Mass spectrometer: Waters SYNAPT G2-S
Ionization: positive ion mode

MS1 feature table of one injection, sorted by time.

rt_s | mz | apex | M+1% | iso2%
610 | 436.987 | 1.8e3 | 73 | -
610 | 534.000 | 1.8e3 | - | -
610 | 680.996 | 1.6e3 | 104 | -
610 | 639.999 | 1.4e3 | 101 | -
610 | 835.523 | 1.4e3 | - | -
610 | 721.000 | 1.4e3 | 29 | -
610 | 691.982 | 1.3e3 | - | -
610 | 437.987 | 1.3e3 | 30 | -
610 | 746.998 | 1.3e3 | 89 | -
610 | 621.525 | 1.2e3 | 41 | -
610 | 846.008 | 1.2e3 | 108 | -
610 | 788.995 | 1.2e3 | 73 | -
610 | 153.003 | 1.2e3 | - | -
610 | 584.987 | 1.1e3 | - | -
610 | 477.986 | 1.1e3 | 78 | -
610 | 440.983 | 1.1e3 | - | -
610 | 478.983 | 1.1e3 | 64 | -
610 | 543.984 | 1.0e3 | 88 | -
610 | 211.045 | 1.0e3 | - | -
610 | 682.998 | 8.3e2 | - | -
610 | 736.514 | 7.5e2 | 129 | -
610 | 168.049 | 6.9e2 | - | -
610 | 221.030 | 6.9e2 | - | -
610 | 703.029 | 6.8e2 | - | -
610 | 277.004 | 6.5e2 | - | -
610 | 177.998 | 5.4e2 | - | -
610 | 463.066 | 5.3e2 | - | -
610 | 634.974 | 5.3e2 | - | -
611 | 323.001 | 2.8e3 | 25 | -
611 | 109.013 | 2.7e3 | - | -
611 | 169.046 | 2.5e3 | - | -
611 | 739.007 | 2.5e3 | 143 | -
611 | 510.990 | 2.4e3 | - | -
611 | 195.014 | 2.4e3 | 24 | -
611 | 176.019 | 2.4e3 | - | -
611 | 101.008 | 2.3e3 | - | -
611 | 728.022 | 2.3e3 | 137 | -
611 | 847.006 | 2.3e3 | 91 | -
611 | 750.994 | 2.1e3 | 95 | -
611 | 173.011 | 2.0e3 | - | -
611 | 192.014 | 1.7e3 | - | -
611 | 836.522 | 1.7e3 | 49 | -
611 | 692.983 | 1.5e3 | 66 | -
611 | 196.993 | 1.3e3 | - | -
611 | 650.982 | 1.2e3 | 90 | -
611 | 466.954 | 1.2e3 | - | -
611 | 585.984 | 1.2e3 | 112 | -
611 | 654.978 | 1.2e3 | - | -
611 | 392.021 | 1.2e3 | - | -
611 | 196.027 | 1.1e3 | - | -
611 | 749.994 | 1.0e3 | 128 | -
611 | 212.041 | 1.0e3 | - | -
611 | 584.982 | 1.0e3 | 84 | -
611 | 583.577 | 9.9e2 | - | -
611 | 546.981 | 9.8e2 | - | -
611 | 653.980 | 9.3e2 | - | -
611 | 238.020 | 8.7e2 | - | -
611 | 182.999 | 8.5e2 | - | -
611 | 799.979 | 8.4e2 | - | -
611 | 140.988 | 8.4e2 | - | -
611 | 333.985 | 8.2e2 | - | -
611 | 440.484 | 8.0e2 | - | -
611 | 595.062 | 7.9e2 | 53 | -
611 | 366.998 | 7.9e2 | - | -
611 | 800.977 | 7.1e2 | - | -
611 | 573.999 | 6.8e2 | 83 | -
611 | 197.029 | 6.5e2 | - | -
611 | 661.971 | 6.2e2 | - | -
611 | 758.486 | 5.9e2 | - | -
611 | 209.014 | 5.8e2 | - | -
611 | 548.482 | 5.5e2 | - | -
611 | 596.470 | 5.1e2 | 94 | -
612 | 298.992 | 2.9e3 | - | -
612 | 489.026 | 2.9e3 | 42 | 39
612 | 290.145 | 2.5e3 | - | -
612 | 213.036 | 2.2e3 | - | -
612 | 511.993 | 1.5e3 | - | -
612 | 432.995 | 1.4e3 | - | -
612 | 215.003 | 1.4e3 | - | -
612 | 168.032 | 1.3e3 | - | -
612 | 478.987 | 1.3e3 | - | -
612 | 512.990 | 1.2e3 | 37 | -
612 | 681.057 | 1.1e3 | - | -
612 | 658.967 | 1.0e3 | - | -
612 | 225.988 | 7.9e2 | - | -
612 | 122.045 | 6.9e2 | - | -
612 | 575.000 | 6.6e2 | - | -
612 | 446.973 | 6.6e2 | - | -
612 | 488.063 | 6.5e2 | - | -
612 | 333.486 | 6.5e2 | - | -
612 | 488.971 | 6.0e2 | - | -
612 | 170.047 | 5.7e2 | - | -
612 | 468.952 | 5.4e2 | - | -
612 | 171.043 | 5.2e2 | - | -
613 | 148.024 | 2.0e3 | - | -
613 | 339.004 | 1.7e3 | 34 | 32
613 | 274.041 | 1.4e3 | - | -
613 | 170.035 | 1.4e3 | - | -
613 | 171.026 | 1.2e3 | - | -
613 | 234.994 | 1.1e3 | - | -
613 | 692.483 | 1.0e3 | - | -
613 | 187.027 | 9.1e2 | - | -
613 | 787.998 | 7.2e2 | 94 | -
613 | 490.022 | 7.1e2 | - | -
613 | 251.024 | 6.8e2 | - | -
613 | 171.033 | 6.5e2 | - | -
613 | 152.019 | 6.0e2 | - | -
613 | 703.020 | 5.1e2 | 68 | -
615 | 126.022 | 2.6e3 | - | -
615 | 210.024 | 1.9e3 | - | -
615 | 195.029 | 1.8e3 | - | -
615 | 140.055 | 1.5e3 | - | -
615 | 125.008 | 1.4e3 | - | -
615 | 141.052 | 1.2e3 | - | -
615 | 311.101 | 1.2e3 | - | -
615 | 584.077 | 1.2e3 | 75 | -
615 | 476.581 | 1.1e3 | 86 | -
615 | 583.077 | 1.1e3 | - | -
615 | 295.015 | 9.8e2 | - | -
615 | 691.076 | 8.8e2 | 68 | -
615 | 594.562 | 7.9e2 | 53 | -
615 | 110.060 | 6.7e2 | - | -
615 | 214.037 | 6.0e2 | - | -
615 | 753.134 | 5.7e2 | - | -
615 | 840.027 | 5.4e2 | - | -
616 | 429.111 | 1.2e3 | - | -
616 | 332.985 | 1.1e3 | - | -
616 | 476.079 | 1.0e3 | - | -
616 | 450.982 | 1.0e3 | - | -
616 | 759.127 | 9.3e2 | 70 | 55
616 | 548.944 | 6.9e2 | - | -
616 | 487.064 | 6.3e2 | 76 | -
616 | 380.066 | 6.2e2 | - | -
616 | 594.062 | 6.0e2 | - | -
616 | 798.074 | 5.4e2 | - | -
616 | 211.092 | 5.3e2 | - | -
616 | 164.107 | 5.2e2 | - | -
617 | 255.133 | 2.6e3 | 18 | -
617 | 643.109 | 1.6e3 | 37 | -
617 | 167.035 | 1.4e3 | - | -
617 | 257.014 | 1.4e3 | - | -
617 | 358.016 | 1.1e3 | - | -
617 | 411.991 | 1.0e3 | - | -
617 | 223.093 | 9.9e2 | - | -
617 | 403.155 | 8.1e2 | - | -
617 | 180.102 | 8.1e2 | - | -
617 | 227.007 | 7.3e2 | - | -
617 | 237.123 | 6.6e2 | - | -
617 | 142.042 | 6.1e2 | - | -
617 | 787.088 | 6.0e2 | - | -
617 | 240.986 | 5.4e2 | - | -
617 | 212.127 | 5.4e2 | - | -
618 | 252.134 | 1.7e3 | - | -
618 | 643.104 | 1.4e3 | 44 | -
618 | 241.103 | 1.4e3 | - | -
618 | 450.968 | 9.9e2 | - | -
618 | 400.995 | 9.5e2 | - | -
618 | 246.133 | 8.5e2 | - | -
618 | 545.131 | 8.2e2 | - | -
618 | 740.155 | 7.8e2 | - | -
618 | 445.975 | 7.0e2 | - | -
618 | 197.010 | 6.9e2 | - | -
618 | 226.010 | 5.4e2 | - | -
618 | 380.568 | 5.2e2 | - | -
619 | 186.031 | 1.3e3 | - | -
619 | 143.019 | 1.2e3 | - | -
619 | 359.013 | 1.0e3 | - | -
619 | 452.975 | 8.8e2 | - | -
619 | 144.138 | 8.0e2 | - | -
619 | 299.994 | 6.7e2 | - | -
619 | 184.046 | 6.4e2 | - | -
620 | 142.035 | 1.7e3 | - | -
620 | 314.977 | 1.6e3 | - | -
620 | 334.949 | 1.4e3 | - | -
620 | 185.041 | 1.1e3 | - | -
620 | 394.971 | 8.0e2 | - | -
620 | 762.942 | 5.6e2 | - | -
620 | 467.954 | 5.4e2 | - | -
621 | 206.990 | 6.3e2 | - | -
621 | 145.028 | 6.0e2 | - | -
622 | 225.009 | 1.6e3 | - | -
622 | 171.031 | 1.5e3 | - | -
622 | 250.980 | 1.1e3 | - | -
622 | 144.031 | 8.7e2 | - | -
622 | 211.024 | 5.2e2 | - | -
623 | 262.139 | 2.6e3 | - | -
623 | 161.980 | 2.4e3 | 18 | 16
623 | 361.108 | 1.9e3 | - | -
623 | 249.071 | 8.5e2 | - | -
623 | 476.134 | 7.1e2 | - | -
623 | 373.012 | 6.8e2 | - | -
623 | 724.337 | 5.8e2 | - | -
623 | 548.938 | 5.6e2 | - | -
624 | 208.969 | 6.2e2 | - | -
624 | 548.948 | 5.9e2 | - | -
624 | 810.373 | 5.5e2 | - | -
624 | 138.964 | 5.5e2 | - | -
625 | 120.953 | 7.5e2 | - | -
625 | 356.057 | 7.4e2 | - | -
625 | 301.151 | 6.6e2 | - | -
626 | 180.974 | 1.7e3 | - | -
626 | 159.113 | 1.5e3 | - | -
626 | 215.016 | 1.2e3 | - | -
626 | 432.926 | 9.3e2 | 41 | -
626 | 297.008 | 7.5e2 | - | -
627 | 294.969 | 7.2e2 | - | -
627 | 350.936 | 6.4e2 | - | -
627 | 241.117 | 6.0e2 | - | -
627 | 485.195 | 5.1e2 | - | -
628 | 171.149 | 8.4e2 | - | -
628 | 410.956 | 8.0e2 | - | -
629 | 188.175 | 1.8e3 | - | -
629 | 666.243 | 1.1e3 | - | -
629 | 260.196 | 7.8e2 | - | -
629 | 362.110 | 6.3e2 | - | -
631 | 813.333 | 1.8e3 | - | -
631 | 788.175 | 1.1e3 | - | -
631 | 507.180 | 1.1e3 | - | -
631 | 761.219 | 9.9e2 | 52 | -
631 | 292.064 | 7.8e2 | - | -
631 | 834.249 | 6.5e2 | - | -
631 | 560.266 | 5.0e2 | - | -
632 | 430.197 | 1.2e3 | - | -
632 | 144.102 | 6.8e2 | - | -
633 | 389.130 | 1.2e3 | - | -
633 | 317.150 | 7.4e2 | - | -
634 | 499.224 | 6.8e2 | - | -
634 | 667.227 | 5.2e2 | - | -
635 | 373.244 | 2.3e3 | 12 | -
635 | 789.174 | 5.4e2 | - | -
636 | 250.093 | 9.0e2 | - | -
637 | 343.122 | 2.5e3 | 12 | -
637 | 787.173 | 2.2e3 | - | -
637 | 760.218 | 1.6e3 | - | -
637 | 145.049 | 8.2e2 | - | -
637 | 407.103 | 6.6e2 | - | -
637 | 267.133 | 5.6e2 | - | -
637 | 678.211 | 5.4e2 | 68 | -
638 | 278.065 | 6.3e2 | - | -
641 | 303.246 | 8.2e2 | - | -
641 | 245.186 | 6.9e2 | - | -
641 | 423.192 | 6.7e2 | - | -
643 | 156.065 | 5.9e2 | - | -
643 | 834.221 | 5.6e2 | - | -
645 | 199.180 | 5.3e2 | - | -
647 | 128.623 | 2.1e3 | - | -
647 | 486.501 | 1.3e3 | - | -
647 | 114.127 | 8.0e2 | - | -
647 | 199.144 | 6.7e2 | - | -
647 | 727.331 | 6.7e2 | - | -
648 | 697.180 | 5.2e2 | - | -
649 | 128.070 | 9.9e2 | - | -
650 | 243.073 | 6.9e2 | - | -
650 | 145.097 | 6.5e2 | - | -
651 | 138.055 | 5.8e2 | - | -
651 | 840.401 | 5.4e2 | - | -
653 | 686.199 | 1.6e3 | - | -
654 | 130.122 | 1.3e3 | - | -
654 | 229.154 | 6.9e2 | - | -
655 | 179.129 | 1.1e3 | 29 | -
657 | 158.117 | 1.1e3 | - | -
657 | 726.832 | 7.1e2 | 54 | -
658 | 375.222 | 8.6e2 | - | -
663 | 369.249 | 2.0e3 | 19 | -
663 | 832.238 | 1.8e3 | - | -
663 | 307.160 | 7.0e2 | - | -
663 | 131.089 | 5.8e2 | - | -
664 | 605.275 | 1.6e3 | 61 | -
667 | 242.641 | 1.4e3 | 27 | -
668 | 755.340 | 6.9e2 | 63 | -
668 | 484.275 | 5.8e2 | - | -
668 | 185.128 | 5.7e2 | - | -
669 | 459.474 | 6.7e2 | - | -
669 | 515.536 | 6.7e2 | - | -
669 | 374.192 | 6.6e2 | - | -
669 | 505.236 | 5.6e2 | 65 | -
670 | 761.213 | 1.0e3 | - | -
670 | 176.149 | 6.2e2 | - | -
674 | 745.260 | 5.2e2 | - | -
675 | 156.065 | 6.6e2 | - | -
676 | 253.153 | 5.6e2 | - | -
679 | 413.211 | 1.1e3 | - | -
679 | 298.187 | 7.3e2 | - | -
680 | 459.198 | 5.5e2 | - | -
682 | 435.194 | 7.0e2 | - | -
683 | 578.264 | 6.8e2 | 65 | -
684 | 239.113 | 6.6e2 | - | -
685 | 206.151 | 2.3e3 | 31 | -
685 | 846.306 | 1.1e3 | 31 | -
686 | 829.279 | 6.9e2 | - | -
688 | 761.225 | 9.0e2 | - | -
688 | 832.249 | 7.2e2 | - | -
689 | 383.228 | 5.3e2 | - | -
690 | 833.239 | 1.3e3 | - | -
695 | 325.159 | 1.9e3 | - | -
695 | 163.107 | 8.0e2 | - | -
698 | 317.150 | 1.5e3 | - | -
699 | 834.245 | 6.7e2 | - | -
701 | 546.127 | 1.2e3 | 24 | -
702 | 567.057 | 7.2e2 | - | -
702 | 381.064 | 6.5e2 | - | -
704 | 847.314 | 5.3e2 | - | -
707 | 468.075 | 1.1e3 | - | -
709 | 846.307 | 2.9e3 | - | -
711 | 156.065 | 6.9e2 | - | -
711 | 591.940 | 5.9e2 | 141 | -
712 | 401.119 | 1.9e3 | - | -
712 | 288.227 | 1.0e3 | - | -
712 | 745.266 | 6.8e2 | - | -
713 | 254.102 | 1.8e3 | - | -
713 | 283.128 | 9.2e2 | - | -
713 | 761.217 | 7.6e2 | - | -
713 | 643.256 | 7.2e2 | - | -
713 | 616.261 | 6.8e2 | - | -
714 | 573.192 | 1.0e3 | - | -
714 | 252.144 | 9.3e2 | - | -
714 | 471.182 | 8.9e2 | - | -
716 | 284.330 | 1.1e3 | - | -
716 | 487.505 | 6.2e2 | - | -
716 | 388.392 | 5.9e2 | - | -
716 | 208.169 | 5.6e2 | - | -
716 | 275.106 | 5.3e2 | - | -
717 | 310.131 | 7.2e2 | - | -
717 | 151.626 | 6.1e2 | - | -
717 | 753.377 | 5.2e2 | - | -
718 | 831.304 | 7.4e2 | 36 | -
719 | 289.071 | 5.5e2 | - | -
720 | 240.268 | 1.9e3 | - | -
720 | 487.156 | 1.3e3 | 34 | -
720 | 126.055 | 1.1e3 | - | -
720 | 362.368 | 9.9e2 | - | -
720 | 402.097 | 8.9e2 | 34 | -
720 | 659.229 | 7.7e2 | - | -
720 | 341.003 | 5.2e2 | - | -
721 | 313.141 | 6.4e2 | - | -
721 | 265.115 | 5.9e2 | - | -
721 | 316.086 | 5.2e2 | - | -
722 | 385.145 | 1.8e3 | - | -
722 | 375.097 | 1.7e3 | - | -
723 | 268.103 | 1.2e3 | - | -
723 | 557.218 | 9.0e2 | - | -
723 | 255.134 | 7.3e2 | - | -
723 | 386.123 | 5.7e2 | - | -
724 | 793.371 | 1.2e3 | 73 | -
724 | 281.089 | 6.8e2 | - | -
724 | 138.055 | 5.4e2 | - | -
724 | 218.930 | 5.2e2 | - | -
725 | 136.061 | 1.6e3 | - | -
725 | 227.110 | 8.3e2 | - | -
726 | 315.083 | 2.6e3 | - | -
726 | 359.123 | 1.1e3 | - | -
726 | 430.159 | 6.9e2 | - | -
728 | 729.292 | 5.1e2 | - | -
729 | 236.149 | 1.5e3 | - | -
729 | 686.199 | 1.5e3 | - | -
729 | 252.144 | 8.5e2 | - | -
729 | 446.133 | 8.1e2 | - | -
730 | 305.302 | 1.6e3 | - | -
730 | 834.239 | 1.0e3 | - | -
731 | 268.299 | 9.8e2 | - | -
732 | 161.980 | 9.9e2 | - | -
732 | 665.580 | 7.9e2 | 48 | -
733 | 487.210 | 2.6e3 | 20 | -
733 | 495.100 | 1.4e3 | 18 | -
733 | 261.052 | 8.8e2 | - | -
733 | 313.139 | 6.9e2 | - | -
733 | 835.239 | 6.7e2 | - | -
733 | 279.063 | 6.4e2 | - | -
733 | 240.232 | 5.8e2 | - | -
733 | 626.285 | 5.2e2 | - | -
733 | 173.055 | 5.2e2 | - | -
734 | 217.045 | 8.1e2 | - | -
734 | 206.044 | 6.8e2 | - | -
735 | 235.055 | 5.7e2 | - | -
735 | 155.044 | 5.5e2 | - | -
742 | 834.232 | 7.1e2 | - | -
742 | 573.196 | 6.2e2 | - | -
742 | 316.090 | 5.5e2 | - | -
742 | 213.073 | 5.4e2 | - | -
747 | 486.503 | 9.2e2 | - | -
747 | 231.066 | 5.8e2 | - | -
747 | 402.122 | 5.3e2 | - | -
749 | 638.303 | 7.1e2 | - | -
751 | 115.542 | 6.8e2 | - | -
752 | 115.302 | 1.5e3 | - | -
752 | 115.200 | 8.1e2 | - | -
753 | 182.142 | 1.3e3 | - | -
753 | 115.403 | 1.1e3 | - | -
753 | 182.262 | 1.0e3 | - | -
753 | 182.038 | 9.5e2 | - | -
753 | 115.381 | 9.3e2 | - | -
753 | 115.483 | 8.8e2 | - | -
753 | 182.092 | 8.0e2 | - | -
753 | 182.244 | 7.1e2 | - | -
754 | 115.367 | 1.7e3 | - | -
754 | 115.324 | 1.5e3 | - | -
754 | 115.271 | 1.5e3 | - | -
754 | 115.288 | 1.5e3 | - | -
754 | 115.255 | 1.3e3 | - | -
754 | 182.060 | 1.2e3 | - | -
